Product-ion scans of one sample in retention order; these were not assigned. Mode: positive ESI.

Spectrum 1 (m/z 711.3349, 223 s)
59.0615 35, 59.0676 106, 135.0629 77, 136.0638 44, 517.3478 347, 517.3757 43, 517.3920 65, 537.0215 33, 538.0233 341, 541.1553 66, 599.0324 46, 600.0369 297, 629.2452 131, 711.3373 999

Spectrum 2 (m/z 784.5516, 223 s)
150.1029 10, 163.1454 16, 184.0770 20, 299.1911 15, 419.3014 13, 421.2925 17, 585.4112 26, 585.4470 15, 591.3941 15, 599.4453 39, 599.4606 10, 599.4900 26, 615.4111 10, 643.4597 11, 643.4847 11, 699.5112 28, 699.5691 22, 715.5223 17, 766.4836 15, 766.5533 117, 781.9942 12, 784.5535 999

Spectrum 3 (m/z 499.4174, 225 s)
59.0637 999, 135.1147 74, 195.1498 89, 439.2665 267, 439.3183 133, 499.4123 284

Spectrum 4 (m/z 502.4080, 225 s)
57.0779 18, 137.0911 14, 162.1531 59, 178.0476 47, 229.1446 508, 239.2360 18, 291.2356 60, 313.2739 522, 361.2762 233, 425.3384 120, 460.3720 50, 467.3684 999, 467.4042 50

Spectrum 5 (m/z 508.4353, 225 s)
59.0535 477, 114.0571 531, 404.3472 999

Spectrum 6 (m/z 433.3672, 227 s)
71.0868 16, 95.0828 37, 113.0572 60, 116.9690 91, 152.9924 46, 155.0740 47, 159.1227 47, 195.0358 451, 196.0386 53, 217.1578 83, 238.0833 29, 391.3662 223, 415.3727 153, 433.3663 999

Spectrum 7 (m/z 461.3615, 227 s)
95.0883 27, 111.1131 47, 125.0570 12, 137.0627 26, 149.0590 27, 153.0551 174, 163.1474 11, 167.0703 14, 187.1078 8, 217.1225 8, 218.9294 16, 251.1642 18, 377.3141 43, 391.3034 22, 401.3215 11, 401.3455 56, 419.3472 96, 419.3607 122, 443.3531 143, 444.3459 24, 446.3568 71, 461.3574 999

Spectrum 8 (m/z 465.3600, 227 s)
191.1086 289, 195.0336 219, 219.1350 77, 344.0184 388, 405.3363 999, 405.3542 210, 447.3528 553, 447.3796 553

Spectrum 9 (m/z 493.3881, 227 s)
57.0816 11, 81.0697 13, 93.0756 28, 97.1023 43, 121.1033 16, 125.0602 66, 155.0731 55, 173.1358 97, 181.1160 40, 223.1700 88, 237.1124 90, 363.3333 140, 391.3593 116, 405.3768 513, 415.3554 60, 433.3640 458, 475.3825 96, 493.3889 999

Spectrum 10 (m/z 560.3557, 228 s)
180.0285 92, 207.0042 74, 474.3182 999, 560.3516 889

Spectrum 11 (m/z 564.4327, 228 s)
69.0463 671, 104.1086 999, 104.1243 213, 184.0692 568, 422.9493 215, 547.3249 980

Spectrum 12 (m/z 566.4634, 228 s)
104.1112 55, 116.9706 52, 134.0286 155, 184.0722 196, 195.0347 177, 195.0473 38, 196.0417 155, 311.2943 555, 311.9977 56, 337.2734 139, 371.0567 368, 372.0575 999, 433.3642 154, 506.2504 57, 531.4036 258, 548.3723 94, 548.3911 89, 548.4178 59, 548.4905 59, 549.4316 109, 549.4572 44, 566.4627 567

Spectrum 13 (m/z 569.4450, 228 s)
59.0639 999, 167.0875 431, 195.0336 993, 217.0123 98, 375.3398 129, 380.2899 650, 448.3767 141, 509.3305 301

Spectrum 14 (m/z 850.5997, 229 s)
184.0744 56, 277.2162 63, 293.2216 15, 487.3357 16, 489.3616 18, 505.3526 196, 521.3525 62, 627.4640 59, 629.4750 19, 643.4639 18, 665.5076 15, 675.4336 19, 675.4577 18, 675.4702 16, 781.5652 35, 791.4578 38, 797.5626 30, 799.5751 72, 815.5723 15, 832.5018 18, 832.5624 77, 850.5986 999

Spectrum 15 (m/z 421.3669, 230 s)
57.0714 96, 95.0855 50, 99.0463 62, 121.1015 42, 123.1183 57, 145.1012 46, 147.1089 31, 155.0703 63, 159.1155 64, 163.1447 49, 187.1462 52, 189.1207 35, 233.2239 58, 257.0078 102, 283.2518 86, 323.3281 80, 323.3408 69, 379.3541 999, 403.3371 51, 403.3513 26, 403.3726 153, 404.2300 51

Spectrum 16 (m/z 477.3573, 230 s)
69.0746 37, 109.1005 70, 123.1163 66, 133.1004 52, 149.1347 37, 153.0562 111, 165.0918 77, 181.0858 121, 221.1178 44, 265.1801 73, 291.1898 26, 323.3446 54, 371.3111 29, 379.3582 503, 391.3631 30, 417.3436 354, 421.3638 322, 421.3911 31, 435.3564 31, 459.3873 176, 459.4146 32, 477.3626 999

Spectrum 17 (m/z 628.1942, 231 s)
73.0490 29, 147.0654 16, 149.0453 17, 207.0322 79, 223.0632 264, 241.0749 33, 266.9991 229, 281.0516 220, 285.0108 18, 297.0822 85, 299.0625 16, 341.0187 206, 355.0711 965, 359.0288 13, 371.1022 999, 389.1087 22, 429.0886 173, 445.1212 287, 577.1233 16, 593.1577 80, 611.1678 45, 628.1945 477

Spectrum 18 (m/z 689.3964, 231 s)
116.9690 51, 195.0361 999, 207.0332 34, 223.0620 32, 266.9965 39, 267.0087 77, 281.0459 105, 281.0576 28, 341.0178 83, 355.0726 209, 654.1098 49, 689.3987 559

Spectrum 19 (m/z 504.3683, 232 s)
69.1027 27, 131.1013 12, 192.0807 60, 238.0703 228, 446.3755 46, 462.3851 70, 504.3716 999

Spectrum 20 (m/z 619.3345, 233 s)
116.9674 113, 134.9771 41, 167.0674 25, 195.0368 999, 619.3325 604

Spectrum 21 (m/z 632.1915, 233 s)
223.0634 121, 224.0644 110, 225.0621 260, 268.9976 169, 283.0472 148, 343.0163 149, 356.0753 106, 357.0672 575, 358.0728 320, 359.0665 391, 371.1030 176, 372.0975 167, 373.0981 762, 374.0996 345, 375.1008 433, 431.0931 137, 433.0810 156, 447.1216 250, 448.1183 144, 449.1159 184, 615.1770 140, 632.1928 999

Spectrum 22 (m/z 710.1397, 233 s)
135.0625 230, 197.0783 214, 462.9960 92, 524.9999 20, 525.0193 81, 537.0191 999, 599.0269 358, 599.0481 243, 615.0677 269, 675.1075 195, 693.1033 47, 710.1401 330

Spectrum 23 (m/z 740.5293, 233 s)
59.0632 22, 184.0722 39, 313.2716 13, 489.3617 31, 605.4781 35, 680.5047 74, 705.4827 104, 723.4918 77, 738.1293 58, 740.5251 999

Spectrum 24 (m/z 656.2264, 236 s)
116.9673 28, 177.1279 51, 195.0369 206, 218.0234 57, 355.0735 121, 371.1101 124, 427.3613 80, 462.3797 166, 656.2315 999

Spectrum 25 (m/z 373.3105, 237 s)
73.0526 191, 159.1165 51, 268.9985 434, 283.0513 205, 312.9810 144, 357.0717 999, 357.0898 231, 373.3097 724

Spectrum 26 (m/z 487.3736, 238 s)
195.0347 117, 195.0522 17, 203.0895 17, 232.2126 55, 293.3047 20, 313.2719 63, 427.0092 197, 427.0405 25, 487.3765 999

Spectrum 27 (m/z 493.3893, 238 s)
55.0563 25, 111.0819 52, 113.0741 18, 123.0831 73, 125.1288 18, 159.1194 94, 173.1311 22, 175.1481 44, 191.1037 23, 195.0443 46, 363.3285 576, 387.3597 98, 391.3458 131, 405.3816 632, 415.3565 101, 433.3282 84, 433.3499 138, 451.3772 105, 465.3582 71, 493.3925 999

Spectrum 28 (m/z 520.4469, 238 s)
59.0647 115, 114.9546 43, 116.9719 43, 165.0960 102, 195.0351 999, 196.0375 83, 196.0484 83, 253.0887 126, 348.3606 37, 403.3626 80, 445.3764 42, 448.3539 316, 462.3839 85, 502.3804 134, 503.3120 357, 520.4481 521

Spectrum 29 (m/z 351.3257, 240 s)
55.0695 53, 69.0753 98, 95.0973 23, 121.1088 52, 135.1189 110, 137.0976 111, 147.1202 29, 197.1471 99, 309.1559 42, 315.3012 251, 333.3132 554, 351.3223 999

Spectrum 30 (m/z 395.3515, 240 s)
57.0742 105, 69.0701 99, 81.0816 54, 83.0896 72, 109.1027 62, 116.9674 86, 125.1368 67, 135.1147 69, 149.0212 48, 149.1357 73, 163.1473 174, 191.1794 110, 197.1293 83, 201.0430 620, 201.1233 112, 219.0504 59, 232.9844 350, 317.3217 282, 335.0483 73, 335.3280 176, 377.3686 77, 395.3564 999

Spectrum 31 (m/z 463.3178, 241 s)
55.0569 13, 139.0373 53, 151.0722 29, 156.0642 134, 165.0943 15, 166.0858 23, 177.0913 31, 189.1024 8, 195.0350 25, 204.1181 25, 341.0224 33, 342.0214 16, 403.3499 12, 404.3633 118, 421.3679 48, 427.3620 36, 428.3645 158, 445.3655 25, 445.3895 240, 445.4136 12, 446.3742 25, 463.3237 999

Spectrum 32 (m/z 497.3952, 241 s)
59.0632 999, 139.0404 176, 153.0544 62, 156.0716 342, 348.9914 186, 392.3223 197, 462.3671 642, 480.3698 218

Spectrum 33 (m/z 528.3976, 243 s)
135.0663 271, 255.1624 93, 339.2823 637, 493.3460 777, 493.3846 194, 493.3939 999, 493.4047 259, 511.3739 132

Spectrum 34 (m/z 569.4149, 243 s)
59.0644 759, 260.2654 165, 357.2975 290, 372.3553 591, 435.2369 213, 449.0019 216, 449.2156 325, 509.2292 384, 511.2925 231, 551.2001 120, 551.4932 999

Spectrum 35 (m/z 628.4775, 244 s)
73.0464 36, 195.0377 57, 207.0359 90, 223.0629 287, 237.0817 26, 241.0759 47, 265.0193 28, 266.9980 239, 281.0520 283, 297.0829 61, 341.0178 230, 355.0681 999, 371.1021 999, 383.2415 154, 429.0903 157, 439.3310 104, 445.1185 349, 568.3188 32, 587.3922 33, 593.1618 80, 611.1517 25, 628.4801 702

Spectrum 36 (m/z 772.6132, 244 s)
184.0730 190, 293.2095 41, 293.2326 33, 364.2766 36, 367.2596 31, 391.2554 32, 478.2956 34, 491.3799 34, 531.3957 100, 595.4789 47, 597.5082 68, 613.4821 202, 631.4910 516, 654.4095 110, 736.4844 44, 738.5015 26, 738.5215 51, 754.5087 289, 754.5632 57, 755.5990 110, 770.0614 43, 772.6142 999

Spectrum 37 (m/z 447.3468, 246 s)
59.0606 110, 135.0795 111, 139.0404 56, 139.0745 225, 153.0928 59, 173.1377 251, 177.0828 190, 181.0487 64, 195.0350 999, 253.0874 114, 343.0286 88, 401.3352 96, 429.3449 198, 447.3518 958

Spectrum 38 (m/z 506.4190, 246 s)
140.0719 267, 165.0880 45, 182.0804 187, 428.3602 934, 488.3794 959, 488.4082 910, 488.4651 77, 506.4188 999

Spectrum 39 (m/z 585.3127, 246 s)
116.9674 95, 134.9823 39, 195.0353 999, 349.3563 94, 372.0704 65, 391.3613 122, 391.3709 17, 391.3943 66, 525.3137 135

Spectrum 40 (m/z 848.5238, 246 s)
151.1087 8, 184.0701 8, 184.0836 17, 201.1113 22, 225.1129 19, 239.1251 22, 341.3090 6, 533.3689 29, 584.9718 23, 659.4144 8, 707.4880 8, 779.5465 62, 788.2115 18, 812.5385 18, 812.5928 27, 830.5128 41, 830.5418 82, 830.5687 103, 830.6096 55, 848.5353 999

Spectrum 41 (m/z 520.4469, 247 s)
59.0628 684, 193.0517 267, 230.1449 32, 264.2586 69, 442.3581 180, 461.3558 92, 502.3560 571, 503.3163 144, 520.4509 999

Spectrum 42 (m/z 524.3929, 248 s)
57.0774 10, 104.1061 61, 104.1149 14, 107.0858 27, 153.0561 112, 184.0756 288, 195.0324 37, 196.0384 37, 419.3533 109, 419.3642 122, 461.3699 270, 464.3238 275, 479.3755 644, 483.3478 999, 506.4034 239, 524.3929 611

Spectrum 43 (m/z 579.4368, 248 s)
57.0742 80, 59.0622 54, 85.1030 32, 285.2402 208, 351.2643 626, 461.3497 151, 475.0003 77, 480.3708 231, 561.4342 500, 561.4693 999, 579.4427 211

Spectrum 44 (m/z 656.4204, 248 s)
116.9756 31, 134.9794 22, 195.0349 999, 196.0432 105, 427.3594 58, 427.3755 58, 444.3645 60, 444.3854 60, 462.3922 489, 515.4171 21, 583.2457 45, 639.3065 71, 656.4222 470

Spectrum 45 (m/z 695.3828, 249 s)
59.0650 21, 148.0119 84, 195.0335 17, 217.0227 22, 464.9958 11, 499.7702 22, 501.3539 999, 501.3989 17, 580.5381 106, 617.0776 25, 695.3795 251

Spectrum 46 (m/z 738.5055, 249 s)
283.2054 12, 339.2765 14, 375.2554 62, 498.2702 22, 502.3594 33, 521.3925 23, 537.0251 17, 544.3691 38, 544.3972 12, 597.4760 97, 597.5050 141, 634.4348 25, 653.4310 13, 685.4572 22, 685.4702 32, 703.5172 72, 720.5060 66, 720.5543 46, 721.4886 40, 734.3474 20, 736.1909 123, 738.5131 999

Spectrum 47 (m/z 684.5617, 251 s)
117.0917 8, 133.0850 13, 165.0915 8, 184.0751 10, 195.0361 23, 221.1514 6, 293.1862 11, 337.2711 12, 339.2805 8, 341.3417 58, 385.3654 17, 415.2513 9, 495.3620 10, 505.4152 34, 535.4329 10, 549.4150 20, 623.5176 22, 624.4250 5, 649.4855 39, 667.5345 203, 667.5614 17, 684.5632 999

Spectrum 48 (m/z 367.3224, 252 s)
95.0883 34, 116.9688 38, 177.1747 23, 247.2380 110, 367.3192 999

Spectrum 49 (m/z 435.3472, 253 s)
69.0706 33, 117.0687 21, 175.1125 104, 195.0317 124, 209.1180 171, 337.2826 145, 417.3752 282, 435.3435 999

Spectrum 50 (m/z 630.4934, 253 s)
109.1001 54, 195.0300 217, 223.0770 540, 227.1267 78, 268.0037 254, 285.2458 262, 343.0152 96, 351.2553 339, 356.0759 488, 356.0998 195, 357.0594 489, 371.0966 897, 371.1136 249, 372.0994 299, 373.1047 999, 436.3705 216, 439.3384 759, 446.1353 109, 561.4512 980

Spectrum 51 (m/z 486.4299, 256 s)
425.3325 342, 445.2722 39, 451.4146 157, 468.3381 160, 486.4256 999

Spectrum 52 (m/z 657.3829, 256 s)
116.9683 51, 134.9721 30, 195.0368 981, 195.0621 60, 311.2639 30, 446.3668 36, 462.3868 74, 463.3577 999, 463.3845 336, 597.2628 158, 616.1674 86, 657.3732 44

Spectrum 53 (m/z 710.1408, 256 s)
135.0630 393, 147.0457 36, 197.0784 188, 463.0025 228, 464.9733 48, 525.0211 277, 536.9749 17, 537.0212 609, 537.0674 26, 587.0217 54, 599.0344 999, 603.0703 127, 615.0587 283, 615.0807 55, 615.0928 18, 675.1024 314, 693.1227 587, 710.1452 629

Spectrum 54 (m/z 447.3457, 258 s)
59.0596 17, 59.0688 68, 83.0845 40, 116.9651 24, 135.0820 26, 167.0685 214, 169.0847 301, 189.0335 61, 195.0357 75, 195.0572 31, 253.0858 70, 401.3576 132, 419.3777 406, 429.0817 183, 429.3688 228, 447.3440 999

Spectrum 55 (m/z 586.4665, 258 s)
95.0860 132, 145.1005 72, 195.0363 244, 201.1867 85, 243.2167 70, 257.2143 417, 261.2204 73, 335.2553 175, 339.2882 111, 351.2494 85, 392.2456 119, 392.3765 89, 411.3120 283, 411.3361 244, 435.3045 157, 451.3440 999, 535.4294 70, 535.4777 104, 543.3445 140, 550.3806 71, 569.4088 143, 586.4701 463

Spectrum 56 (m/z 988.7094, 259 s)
275.1953 12, 293.2118 62, 367.2428 13, 519.3397 21, 545.3751 13, 641.4484 45, 643.4581 151, 659.4542 151, 661.4487 28, 799.5602 16, 811.5430 13, 813.5596 20, 829.5444 52, 835.5701 14, 853.5907 19, 870.5880 17, 917.6534 38, 935.6641 180, 952.6567 35, 953.6708 143, 970.7123 13, 988.7054 999

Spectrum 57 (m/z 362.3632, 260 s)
57.0705 48, 75.0463 27, 93.0545 92, 94.0588 15, 97.0996 47, 133.1029 110, 145.0987 38, 295.2391 54, 327.2522 57, 345.2840 88, 345.3343 999, 362.3609 368

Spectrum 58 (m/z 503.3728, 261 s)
59.0638 49, 59.0689 25, 83.0851 58, 137.0630 75, 147.0653 78, 235.1115 65, 281.0518 269, 289.2155 73, 331.2516 39, 331.3209 117, 334.1758 156, 378.2703 83, 401.3387 312, 443.3034 225, 443.3450 270, 462.2468 184, 485.3576 94, 485.3815 376, 503.3676 999

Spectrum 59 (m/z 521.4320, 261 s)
59.0641 130, 59.0728 26, 71.0857 29, 153.0522 21, 207.0303 208, 207.0438 58, 221.0810 17, 223.0638 645, 281.0513 999, 297.0798 119, 299.0616 119, 341.0169 21, 415.3575 94, 461.3708 49, 503.3518 90, 503.3910 373, 503.4054 51, 519.7284 105

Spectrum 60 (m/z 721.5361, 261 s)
59.0630 37, 184.0771 19, 195.0423 26, 377.2716 49, 383.2904 27, 437.1856 10, 521.3424 32, 533.4286 32, 580.4400 33, 661.4729 12, 721.5268 999

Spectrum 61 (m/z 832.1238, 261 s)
135.0622 14, 184.0743 85, 522.9734 55, 580.9565 129, 584.9795 83, 585.0141 29, 638.1707 20, 642.9798 41, 646.9953 128, 658.9493 31, 658.9977 999, 721.0186 442, 737.0496 286, 783.0353 85, 797.0839 325, 797.1197 91, 832.1165 368

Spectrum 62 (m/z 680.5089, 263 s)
109.1143 8, 155.1102 33, 217.0180 80, 337.2818 7, 383.2465 274, 409.2578 54, 486.3629 102, 491.3458 17, 491.3762 381, 585.4169 28, 590.5339 28, 620.4172 29, 645.4586 19, 680.5078 999

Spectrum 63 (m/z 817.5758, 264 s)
184.0726 143, 185.0759 21, 293.2198 7, 676.5168 6, 729.4839 26, 781.5388 15, 782.5607 11, 783.5709 88, 799.5673 146, 800.5903 10, 815.0100 19, 817.5767 999

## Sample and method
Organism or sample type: Rattus norvegicus
Study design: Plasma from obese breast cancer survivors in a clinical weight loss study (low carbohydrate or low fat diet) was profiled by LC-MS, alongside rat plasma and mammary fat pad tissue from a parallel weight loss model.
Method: QTOF positive mode
Material: mammary gland fat pad
Data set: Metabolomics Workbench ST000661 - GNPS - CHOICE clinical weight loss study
